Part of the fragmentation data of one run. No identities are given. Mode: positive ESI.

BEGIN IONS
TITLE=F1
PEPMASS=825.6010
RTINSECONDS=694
260.1645 21
270.1508 35
288.1599 46
304.1566 14
306.1696 44
316.1552 25
332.1494 29
334.1661 100
352.1774 29
374.1605 24
464.3017 15
656.4136 23
657.4163 15
658.4285 39
710.5344 18
716.4302 22
718.4496 35
768.5367 31
769.5410 17
770.5529 81
771.5555 25
825.5983 46
END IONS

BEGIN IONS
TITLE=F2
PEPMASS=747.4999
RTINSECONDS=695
205.0869 10
223.0978 4
233.0821 5
251.0936 41
252.0970 7
269.1035 7
317.1724 2
463.2315 3
523.2513 2
575.3555 9
576.3591 2
632.4131 3
635.3787 6
636.3789 3
687.4809 10
688.4858 4
709.3806 5
710.3821 2
743.5287 3
744.5372 15
745.5405 9
747.5037 100
END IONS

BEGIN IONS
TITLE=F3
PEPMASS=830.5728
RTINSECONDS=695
270.1483 2
277.1072 3
288.1592 6
295.1184 6
306.1705 6
316.1556 5
334.1653 14
335.1694 3
352.1762 3
656.4152 2
658.4314 7
659.4333 2
710.5323 3
718.4504 4
768.5341 2
770.5562 16
771.5565 7
772.5675 2
773.5167 2
774.5348 2
828.5591 14
830.5757 100
END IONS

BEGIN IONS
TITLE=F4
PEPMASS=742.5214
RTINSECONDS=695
205.0868 21
223.0972 4
233.0811 9
251.0923 57
252.0942 5
269.1020 14
308.1514 5
381.2270 6
463.2312 8
518.2736 5
520.2870 6
553.3703 5
572.3968 5
575.3539 17
630.3985 12
631.3990 8
632.4097 10
633.4142 5
635.3780 9
684.5131 4
687.4797 13
742.5218 100
END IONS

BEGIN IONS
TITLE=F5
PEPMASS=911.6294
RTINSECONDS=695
323.2091 7
341.2223 10
342.1693 6
343.2439 7
358.1702 8
360.1822 7
369.2171 14
372.1799 11
387.2272 14
400.1798 6
415.2259 30
416.2244 9
418.1886 6
459.2392 7
462.2908 6
477.3213 25
572.3919 34
747.5009 7
748.5052 6
855.5810 13
856.6002 8
911.6308 100
END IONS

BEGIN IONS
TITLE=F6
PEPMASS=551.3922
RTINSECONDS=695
88.0773 50
109.1012 44
133.1035 78
180.0975 59
181.0910 53
218.1414 41
279.2761 44
282.2782 39
284.3148 53
300.2908 63
317.2928 69
318.2928 38
331.3055 47
464.4207 52
531.4907 47
535.4537 100
536.4695 59
537.4159 38
548.4091 55
548.4658 54
549.3421 39
549.4457 57
END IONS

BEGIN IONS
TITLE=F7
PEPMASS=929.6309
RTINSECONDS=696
294.1484 5
326.1744 14
335.1504 6
336.1621 5
344.1837 20
349.1770 6
354.1723 5
367.1903 5
372.1794 18
373.1877 5
390.1897 24
391.1954 9
433.3154 5
461.2989 5
756.4677 10
809.5892 5
868.5911 29
869.6099 16
870.6190 12
925.6542 9
926.6509 14
929.6197 100
END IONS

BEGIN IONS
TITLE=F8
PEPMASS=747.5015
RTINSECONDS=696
189.0920 2
205.0870 11
206.0891 2
207.1016 1
223.0972 4
233.0816 9
251.0939 39
252.0957 7
269.1034 10
308.1498 2
463.2310 5
575.3560 11
576.3597 3
635.3781 6
636.3830 3
687.4808 13
688.4888 6
709.3812 2
743.5276 2
744.5370 9
745.5402 5
747.5049 100
END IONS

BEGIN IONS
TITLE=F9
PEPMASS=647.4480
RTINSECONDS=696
149.0622 2
167.0712 3
177.0546 2
195.0665 5
213.0775 22
214.0800 2
305.1703 3
365.1962 3
423.1988 7
424.2043 1
425.2171 3
455.3345 2
477.3193 9
478.3213 2
535.3257 15
536.3281 6
537.3380 8
538.3420 2
539.3543 2
589.4456 7
590.4467 3
647.4510 100
END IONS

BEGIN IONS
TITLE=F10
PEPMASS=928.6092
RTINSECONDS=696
298.1800 3
308.1608 3
326.1761 7
344.1873 12
345.1875 3
349.1754 3
354.1677 4
372.1814 14
373.1853 4
390.1914 14
391.1977 4
408.2010 2
696.4471 3
756.4701 4
757.4644 2
808.5643 3
868.5887 11
869.6086 5
870.6095 4
925.6553 3
926.6523 2
928.6154 100
END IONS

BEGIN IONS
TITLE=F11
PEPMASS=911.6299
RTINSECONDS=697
293.1698 11
312.1616 7
332.1864 10
340.1461 6
341.2277 7
369.2190 7
387.2263 22
397.2103 9
415.2252 27
416.2311 8
418.1859 7
433.2373 20
434.2372 7
477.3239 34
478.3211 12
572.3931 24
739.4821 7
740.4947 10
747.5010 20
854.5682 10
855.6009 7
911.6345 100
END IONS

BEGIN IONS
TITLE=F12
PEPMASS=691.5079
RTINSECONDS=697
216.1757 4
233.1278 3
279.1346 7
331.3125 3
353.2304 2
369.2270 2
373.3460 5
391.2679 3
409.2733 5
411.2698 11
412.2761 5
474.4958 3
521.4011 6
563.4064 3
674.5739 4
676.5673 3
687.5560 4
688.4999 4
688.5846 4
689.4500 4
689.5004 6
691.5128 100
END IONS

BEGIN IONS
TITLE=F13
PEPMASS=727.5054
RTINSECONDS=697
205.0878 16
210.0772 8
223.0946 12
233.0824 7
250.1444 13
251.0926 82
252.0960 25
269.1031 100
270.1065 14
293.1733 9
294.1380 9
308.1457 10
381.2289 27
382.2294 22
424.2730 8
493.3560 9
553.3748 15
554.3956 10
666.5304 40
667.5354 20
668.5458 7
727.5101 60
END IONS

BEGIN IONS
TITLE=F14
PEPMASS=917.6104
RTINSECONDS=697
195.0912 15
303.1199 15
321.1349 11
322.1354 13
332.1868 18
340.1613 13
376.1797 12
378.1969 16
379.1881 14
390.1948 15
418.1869 20
747.5026 14
749.5020 12
800.5626 13
855.5944 19
856.5920 20
857.5922 16
860.5846 11
913.6514 20
914.6036 48
915.6230 100
917.6157 62
END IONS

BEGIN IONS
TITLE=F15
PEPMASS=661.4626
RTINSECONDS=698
177.0925 4
188.1446 5
205.0812 4
215.0706 5
233.0826 7
251.0942 10
262.1470 6
269.1044 22
290.1404 4
308.1515 9
395.2115 5
438.2923 4
477.3162 12
489.3216 7
490.3307 4
507.3315 6
549.3438 11
573.4584 5
658.4973 7
658.7850 4
659.4991 6
661.4689 100
END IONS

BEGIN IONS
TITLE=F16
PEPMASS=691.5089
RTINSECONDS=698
122.0692 5
248.1214 4
278.1718 6
353.2232 4
376.2495 6
411.1280 6
411.2701 12
412.2817 4
464.3814 6
465.2641 5
577.3799 7
649.4705 4
673.4956 4
687.5249 8
688.4915 4
688.5610 5
688.6427 5
689.5007 16
689.6277 5
691.5144 100
END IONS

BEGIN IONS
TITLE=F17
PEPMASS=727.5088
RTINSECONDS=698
205.0880 9
222.1586 8
233.0844 21
250.1433 39
251.0927 96
251.1394 9
252.0952 18
269.1029 100
270.1063 19
293.1743 18
294.1326 15
311.1138 8
381.2307 39
382.2259 12
441.2546 10
493.3516 19
553.3741 15
554.3694 11
554.4034 10
666.5299 17
667.5351 12
727.5137 60
END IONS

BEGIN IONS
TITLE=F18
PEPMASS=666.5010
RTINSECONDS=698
91.0588 9
119.0843 17
187.0748 7
189.0943 13
205.0851 22
225.1148 8
233.0815 22
235.1322 8
246.9055 7
251.0930 55
269.1038 100
270.1054 31
297.2054 14
308.1500 8
331.3161 9
381.2251 21
439.2980 8
553.3747 9
662.4741 18
663.4796 30
664.4909 21
666.4949 10
END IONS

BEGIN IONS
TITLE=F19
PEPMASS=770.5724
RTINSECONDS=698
146.1154 15
184.0798 13
219.0641 16
233.0876 16
235.0947 10
263.1005 10
265.1527 10
279.0847 11
308.1498 11
325.0974 11
333.2025 14
381.1570 17
493.2784 13
511.2911 13
551.2845 15
623.4130 11
645.3961 13
662.3817 13
663.4086 68
767.6318 13
768.5749 19
770.5835 100
END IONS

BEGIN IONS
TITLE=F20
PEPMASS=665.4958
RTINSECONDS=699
127.0794 10
177.0936 11
187.0785 27
205.0860 54
215.0733 26
224.0997 14
233.0819 18
251.0917 61
252.1024 11
269.1027 100
270.1064 22
308.1497 26
309.1536 11
326.1668 12
381.2311 18
382.2299 13
508.3346 10
661.4645 22
662.4734 50
663.4791 30
663.6636 10
665.5038 9
END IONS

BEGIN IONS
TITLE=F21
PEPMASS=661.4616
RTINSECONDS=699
187.0746 6
205.0865 5
223.0971 8
225.0703 5
233.0828 6
251.0932 13
269.1026 26
279.1960 5
291.1466 5
308.1532 9
309.1419 5
377.1988 9
477.3164 8
478.3199 5
489.3141 5
490.3175 6
549.3380 5
601.4464 11
624.4764 4
658.5026 13
659.4937 12
661.4662 100
END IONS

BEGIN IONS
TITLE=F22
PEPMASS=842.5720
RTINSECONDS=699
122.0962 11
255.1602 3
287.0906 3
291.1227 3
300.1646 14
301.1654 4
318.1722 15
328.1557 5
331.1499 3
346.1625 21
347.1655 5
364.1740 6
537.3068 4
610.4069 3
670.4285 7
671.4312 3
722.5334 6
782.5581 13
783.5545 4
839.6138 4
840.6175 7
842.5772 100
END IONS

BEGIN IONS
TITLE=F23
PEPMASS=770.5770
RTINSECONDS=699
217.0844 17
219.0686 15
235.0959 10
251.0907 11
261.0838 15
263.0928 11
279.0886 13
307.0790 25
308.0927 10
308.1486 11
335.2256 11
381.1519 24
381.2373 11
533.2709 10
551.2799 27
663.4089 93
664.4225 11
753.5620 10
767.4990 11
767.6172 12
768.5307 11
770.5804 100
END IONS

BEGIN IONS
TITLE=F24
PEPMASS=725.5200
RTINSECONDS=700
207.0982 9
223.0982 13
233.0811 13
234.0863 7
250.1439 9
251.0925 49
269.1040 100
270.1086 14
280.1534 8
290.1431 7
293.1762 19
308.1495 21
309.1541 12
326.1582 8
381.2292 24
382.2325 14
438.2813 8
452.3372 8
493.3527 14
512.3542 7
550.4214 7
553.3730 18
END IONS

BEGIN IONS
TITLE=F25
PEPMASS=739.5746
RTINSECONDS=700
205.0867 27
216.1422 17
223.0973 19
233.0798 37
244.1363 34
251.0923 63
262.1444 25
269.1038 100
290.1393 27
305.1729 20
306.1340 18
308.1519 78
381.2280 33
460.2674 27
550.4108 17
570.3782 22
572.3924 66
630.3960 32
632.4169 28
665.4993 21
684.5163 57
739.5641 25
END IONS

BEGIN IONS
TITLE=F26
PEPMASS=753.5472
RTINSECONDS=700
233.0812 25
235.0963 13
245.0797 12
251.0953 17
252.0969 12
253.1069 13
261.0782 17
262.0816 10
263.0943 22
269.1022 14
307.0812 21
308.0865 10
325.0937 31
326.0957 14
381.1547 50
437.2221 11
709.3808 22
711.3832 24
712.3817 13
749.5119 100
750.5176 75
751.5180 28
END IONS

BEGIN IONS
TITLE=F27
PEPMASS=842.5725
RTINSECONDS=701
254.1568 2
272.1652 3
282.1490 4
300.1601 8
318.1714 11
319.1742 2
328.1548 6
329.1579 2
346.1658 21
347.1689 5
364.1772 7
558.3051 3
610.4105 2
670.4321 7
722.5385 3
723.5302 3
730.4481 5
782.5530 15
783.5566 7
784.5598 2
839.6123 4
842.5760 100
END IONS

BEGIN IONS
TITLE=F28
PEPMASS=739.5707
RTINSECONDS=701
244.1341 25
251.0936 32
262.1432 41
269.1019 44
280.1539 17
290.1403 20
306.1335 21
308.1492 100
309.1548 15
438.2886 20
460.2726 26
489.3169 18
518.2735 17
550.4052 29
553.3699 19
570.3729 17
572.3909 56
575.4294 19
630.4003 44
632.4125 46
682.5020 27
684.5167 79
END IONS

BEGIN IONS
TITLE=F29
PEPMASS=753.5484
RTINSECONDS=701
189.0880 18
205.0827 16
215.0674 16
219.0669 20
233.0798 26
235.0970 30
251.0904 23
261.0741 40
263.0949 21
279.0881 22
307.0807 56
308.0800 16
325.0931 40
381.1551 27
623.4184 22
709.3787 26
710.3849 22
711.3821 29
712.3844 36
749.5160 100
750.5214 43
751.5208 21
END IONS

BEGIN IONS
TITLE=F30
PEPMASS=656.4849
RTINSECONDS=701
115.0410 9
161.0587 15
181.0811 10
225.0782 18
268.2085 9
300.2410 11
301.1428 9
316.2350 9
320.1136 12
325.0827 9
398.3366 11
432.2353 42
440.3419 10
477.3151 18
478.3209 11
524.4036 11
544.3606 36
545.3704 21
546.3798 11
549.3347 13
601.4406 18
656.4888 100
END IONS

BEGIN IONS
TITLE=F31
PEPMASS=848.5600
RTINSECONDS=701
122.0957 20
124.0858 16
130.1601 15
245.1227 13
263.1265 15
308.1441 13
309.1340 34
310.1405 15
319.1706 16
346.1702 18
351.1451 13
391.1947 15
588.3597 15
672.4389 13
784.5696 21
787.5381 17
788.5330 19
789.5334 18
844.5820 84
845.5905 100
846.5839 64
848.5596 85
END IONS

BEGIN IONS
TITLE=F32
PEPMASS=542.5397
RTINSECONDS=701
129.8744 11
171.1010 11
243.1880 11
244.1765 8
286.2193 8
303.2791 14
305.2976 35
306.2993 8
314.2592 11
331.3094 60
332.3168 15
357.3281 11
511.4647 16
522.4862 8
523.4730 10
525.5128 8
527.4466 9
527.5074 12
540.4579 15
540.5197 20
540.8634 11
542.5456 100
END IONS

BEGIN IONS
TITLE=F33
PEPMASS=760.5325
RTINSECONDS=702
137.1071 6
184.0731 5
227.1487 6
272.1679 6
305.1694 6
318.1622 8
346.1629 11
364.1760 10
365.1884 7
436.2639 9
465.2364 6
515.3739 7
548.3920 10
549.3804 7
647.4461 6
648.4038 17
649.4094 7
756.5588 7
757.5659 30
758.2321 6
758.5745 26
760.5304 100
END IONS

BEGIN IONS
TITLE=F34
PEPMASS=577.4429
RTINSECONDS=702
131.0850 4
187.1494 5
192.1369 3
240.2656 3
295.1883 21
296.1883 6
301.2285 3
324.2308 4
355.3091 3
371.3476 3
407.3416 3
495.3824 3
545.4709 4
559.4533 5
561.4673 4
561.5556 3
563.4959 4
574.4860 10
575.3796 6
575.4257 21
575.5891 3
577.4436 100
END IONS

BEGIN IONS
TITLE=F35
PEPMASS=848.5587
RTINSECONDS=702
122.0969 8
245.1189 15
263.1310 9
291.1240 18
300.1601 12
301.1605 11
309.1339 12
310.1425 12
328.1562 9
329.1626 8
347.1660 16
348.1679 12
735.4244 9
744.5419 9
784.5547 11
785.5739 9
787.5289 13
843.5837 7
844.5823 100
845.5901 68
846.5808 26
848.5624 61
END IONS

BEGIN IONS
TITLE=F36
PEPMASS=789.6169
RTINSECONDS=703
123.0876 3
152.0575 3
184.0741 8
185.0810 3
190.1161 3
226.9290 5
305.1375 3
309.2758 4
333.1948 3
390.0792 4
434.2232 3
462.2840 3
564.3035 5
785.4801 6
785.5958 4
786.4851 9
786.5388 6
787.5504 7
787.6360 3
788.0216 3
788.0640 5
789.6207 100
END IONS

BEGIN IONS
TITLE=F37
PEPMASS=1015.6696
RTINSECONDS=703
347.2014 6
376.1800 8
380.1877 8
398.1951 14
416.2087 16
417.2079 9
431.2680 7
445.0302 7
476.2353 7
477.2590 10
589.3746 7
637.4072 7
649.4110 8
761.5330 9
762.5384 11
895.6337 7
896.6254 8
954.6035 10
955.6497 33
956.6743 28
957.6703 9
1015.6726 100
END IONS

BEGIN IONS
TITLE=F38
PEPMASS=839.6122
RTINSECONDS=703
254.1539 8
272.1661 8
282.1494 14
300.1596 27
310.1410 5
318.1705 34
319.1757 9
328.1558 14
346.1660 100
347.1700 16
364.1772 24
365.1791 6
476.3030 6
587.3552 5
610.4060 8
670.4274 21
671.4354 8
722.5347 6
730.4517 12
731.4536 8
782.5545 50
783.5593 19
END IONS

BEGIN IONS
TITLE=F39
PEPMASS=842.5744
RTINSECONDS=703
254.1548 2
272.1651 2
282.1489 2
300.1609 7
318.1709 6
319.1725 1
328.1549 4
346.1667 21
347.1686 4
364.1769 3
558.3021 1
587.3541 1
610.4069 1
670.4293 5
671.4329 2
722.5333 2
730.4481 3
731.4522 2
782.5557 10
783.5587 6
784.5629 2
842.5773 100
END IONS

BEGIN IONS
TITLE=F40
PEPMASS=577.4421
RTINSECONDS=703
150.1387 1
163.1236 2
164.1179 1
227.1567 1
237.1460 6
253.1394 2
278.2881 1
295.1891 16
296.1921 5
297.1950 1
324.2278 2
335.3127 1
395.3357 1
535.3967 2
559.4413 1
561.4528 1
573.4614 1
574.4105 2
574.4769 1
574.5591 1
575.4227 5
577.4440 100
END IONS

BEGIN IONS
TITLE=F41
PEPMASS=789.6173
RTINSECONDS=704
184.0739 9
251.0867 2
342.1132 3
356.3094 3
396.3577 3
458.3113 3
467.3366 3
481.3363 3
501.2057 2
502.1996 4
504.3225 2
614.3370 3
662.4594 3
665.4662 2
678.4519 3
729.5315 2
732.5482 2
785.5690 2
786.4873 4
786.5770 5
787.6014 5
789.6202 100
END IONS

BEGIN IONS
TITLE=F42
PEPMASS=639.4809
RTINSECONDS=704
121.0654 5
151.0759 20
179.0706 31
180.0736 5
197.0817 16
198.0884 5
207.0656 11
211.0623 8
225.0769 100
226.0794 15
227.0765 3
229.0680 3
243.0858 4
264.1258 4
337.2002 11
355.2150 5
467.3358 27
468.3416 11
469.3571 4
611.4666 3
619.5327 4
637.4340 3
END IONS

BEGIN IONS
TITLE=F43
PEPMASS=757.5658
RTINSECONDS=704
122.0965 20
123.0886 9
124.0820 10
184.0773 10
238.1186 8
254.1599 8
274.1425 11
302.1349 10
320.1495 25
346.1226 9
346.1683 14
364.1768 18
403.2542 10
432.2420 8
515.3859 8
536.2922 9
584.3939 11
645.4463 16
648.4063 17
697.5283 7
754.5863 15
757.5599 100
END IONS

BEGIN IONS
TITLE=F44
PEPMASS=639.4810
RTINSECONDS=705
133.0661 6
151.0770 19
161.0615 11
179.0715 26
180.0737 4
189.0537 3
197.0804 13
198.0857 3
207.0660 22
208.0692 3
218.1188 3
225.0768 100
226.0802 14
243.0863 14
244.0921 3
264.1247 9
282.1350 6
337.2032 9
355.2126 32
356.2158 5
467.3358 24
468.3399 11
END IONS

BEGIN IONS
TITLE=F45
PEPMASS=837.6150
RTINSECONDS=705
254.1535 8
255.1412 10
272.1659 10
282.1487 13
295.1193 9
300.1598 55
318.1700 20
328.1551 14
346.1664 100
364.1757 21
476.3019 8
558.3024 8
648.4424 13
670.4308 24
722.5300 9
730.4483 15
782.5527 63
783.5492 15
833.5471 9
834.5518 9
835.5532 17
837.6052 10
END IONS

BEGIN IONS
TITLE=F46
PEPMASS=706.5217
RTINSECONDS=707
208.1461 8
290.2129 11
307.0107 8
336.2169 11
392.2762 18
418.2696 8
425.3235 9
431.4093 8
438.2727 14
438.2998 14
467.3350 10
469.2753 8
482.2755 9
548.3939 8
550.4035 9
591.3936 9
594.3947 15
595.4028 11
703.5050 8
703.6453 8
704.5352 10
706.5220 100
END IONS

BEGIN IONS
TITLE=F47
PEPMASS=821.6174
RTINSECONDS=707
182.1922 76
282.1513 23
291.2107 23
300.1649 22
303.2095 25
305.1526 63
317.2267 30
345.2184 67
346.1677 47
364.1798 45
388.2468 95
406.1814 32
407.2251 24
476.3010 26
477.3175 100
478.3223 25
536.3234 45
650.4825 32
761.6064 70
762.5969 27
779.4946 30
782.4976 23
END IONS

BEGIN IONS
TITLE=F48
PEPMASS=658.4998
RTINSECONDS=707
133.0657 6
161.0604 16
179.0721 16
189.0560 9
197.0828 6
207.0672 35
225.0784 100
226.0811 12
243.0881 7
377.1949 22
434.2530 7
437.2151 9
467.3388 6
489.3213 50
490.3253 10
546.3783 17
547.3810 8
549.3419 28
550.3446 8
601.4460 48
602.4496 14
658.5034 87
END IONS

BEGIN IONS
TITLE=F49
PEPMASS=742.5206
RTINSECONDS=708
108.0796 13
179.0744 13
205.0831 24
233.0857 17
251.0923 32
265.1053 16
381.2285 10
389.2141 9
474.1982 9
489.3250 9
570.3786 15
575.4312 23
630.4213 11
682.5005 20
683.5072 17
687.4804 10
688.5088 9
699.4598 9
700.4388 11
739.5630 22
740.5586 26
742.5236 100
END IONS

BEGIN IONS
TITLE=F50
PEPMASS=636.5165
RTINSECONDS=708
133.0658 19
150.0928 13
151.0782 8
161.0614 17
163.1141 8
179.0704 24
180.0734 7
189.0572 9
190.1224 14
192.1394 11
207.0669 24
225.0775 100
226.0811 7
243.0874 35
264.1243 58
265.1265 13
282.1340 35
283.1373 10
337.2024 6
355.2122 27
394.2601 7
467.3394 26
END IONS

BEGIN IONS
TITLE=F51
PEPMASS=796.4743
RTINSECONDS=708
162.1299 12
184.0762 37
256.1364 13
302.1419 13
320.1517 28
321.1501 13
338.1659 26
400.0821 52
402.0798 14
450.2835 29
512.2061 72
513.2121 14
514.2066 22
624.3267 47
625.3344 17
626.3353 26
627.3327 30
658.5009 14
792.5671 14
793.5784 19
794.5056 12
796.4809 100
END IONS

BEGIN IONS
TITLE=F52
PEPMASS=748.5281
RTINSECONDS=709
205.0892 6
228.0893 10
233.0818 7
251.0913 13
256.1333 5
274.1444 9
302.1376 6
312.2192 6
320.1505 27
396.2719 6
450.2853 11
554.4052 8
562.4109 14
576.3848 13
666.5290 9
667.5314 5
687.4811 6
688.5124 31
689.5153 10
709.3757 7
745.5447 10
748.5321 100
END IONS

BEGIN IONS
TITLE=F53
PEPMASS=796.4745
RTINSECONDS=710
184.0746 23
274.1441 19
320.1504 25
382.0645 10
384.0687 9
400.0818 56
401.0786 10
402.0838 21
512.2069 63
513.2120 17
514.2093 30
515.2202 12
563.4103 10
572.2302 10
624.3303 40
625.3342 28
626.3331 14
736.4531 12
738.4536 12
793.4944 13
793.5726 15
796.4797 100
END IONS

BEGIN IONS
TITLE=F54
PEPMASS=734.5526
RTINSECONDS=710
184.0784 7
201.1247 7
228.1385 14
229.1239 7
230.1241 6
230.1540 8
246.1495 17
256.1346 20
274.1448 14
275.1436 8
284.1342 7
292.1584 16
302.1392 27
303.1419 6
320.1497 100
321.1531 27
338.1607 27
450.2868 21
451.2890 10
562.4096 27
575.4272 19
732.5455 6
END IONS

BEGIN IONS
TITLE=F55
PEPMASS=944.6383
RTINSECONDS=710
215.0662 14
267.1010 18
271.0925 16
309.1315 15
313.1108 23
314.1061 16
319.1136 14
331.1157 34
335.1056 18
337.1293 39
349.1356 14
377.1269 48
433.1842 17
451.2015 18
661.4554 22
712.4954 16
827.5562 16
887.5891 20
888.5995 36
941.6631 75
942.6467 68
944.6454 100
END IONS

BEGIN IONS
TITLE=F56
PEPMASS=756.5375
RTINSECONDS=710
228.1395 2
246.1496 1
256.1339 4
274.1449 5
284.1285 1
292.1551 2
302.1390 5
320.1501 15
321.1528 3
472.2664 4
473.2702 1
501.3195 3
502.3246 1
532.2867 2
584.3919 10
585.3973 3
644.4124 8
645.4177 4
696.5175 15
697.5212 6
698.5230 2
756.5389 100
END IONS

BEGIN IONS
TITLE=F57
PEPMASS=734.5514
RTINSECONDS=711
201.1280 9
228.1403 22
246.1495 17
256.1346 28
257.1443 7
258.1422 10
274.1453 25
284.1282 7
285.1263 8
292.1495 9
302.1399 10
303.1487 7
320.1504 100
321.1533 17
338.1595 17
432.2757 7
450.2823 26
451.2876 7
475.3146 7
562.4078 38
563.4113 14
575.4225 21
END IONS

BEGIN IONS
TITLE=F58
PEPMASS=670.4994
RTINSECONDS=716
177.0887 4
193.0818 1
193.1186 1
239.0943 1
316.1129 2
320.1546 1
334.1277 7
335.1332 4
337.2331 3
337.2679 2
428.2405 4
446.2532 17
447.2539 8
558.1699 1
558.3771 36
559.3779 12
560.3825 4
561.3860 2
610.3675 1
615.4703 1
670.5028 100
END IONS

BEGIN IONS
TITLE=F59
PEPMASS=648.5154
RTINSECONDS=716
105.0692 6
121.0661 13
135.0806 9
147.1167 17
150.0918 12
168.1016 5
174.1270 14
175.1129 6
177.1281 7
193.1201 6
202.1228 24
203.1257 9
204.1385 51
205.1439 12
248.1251 9
276.1239 100
277.1237 13
294.1343 99
295.1378 20
296.1373 11
406.2582 17
407.2599 5
END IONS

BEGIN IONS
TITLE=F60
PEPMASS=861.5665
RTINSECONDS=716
213.0842 5
217.1040 8
219.1106 6
243.1010 5
247.1064 6
265.1073 8
269.0797 6
275.0917 9
291.0921 5
293.0996 6
305.1001 7
309.0931 6
311.1120 14
315.0870 8
335.1064 7
343.1466 5
351.1092 15
801.5507 9
803.5707 6
858.6078 16
859.6152 10
861.5710 100
END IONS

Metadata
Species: Tunicata
Mass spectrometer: Bruker Maxis qTOF
Preparation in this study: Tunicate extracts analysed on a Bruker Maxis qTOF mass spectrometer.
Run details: method: Bruker Maxis qTOF; material: tunicate extract; setting: South Africa marine collection
Dataset: South African Tunicate Collection
MassIVE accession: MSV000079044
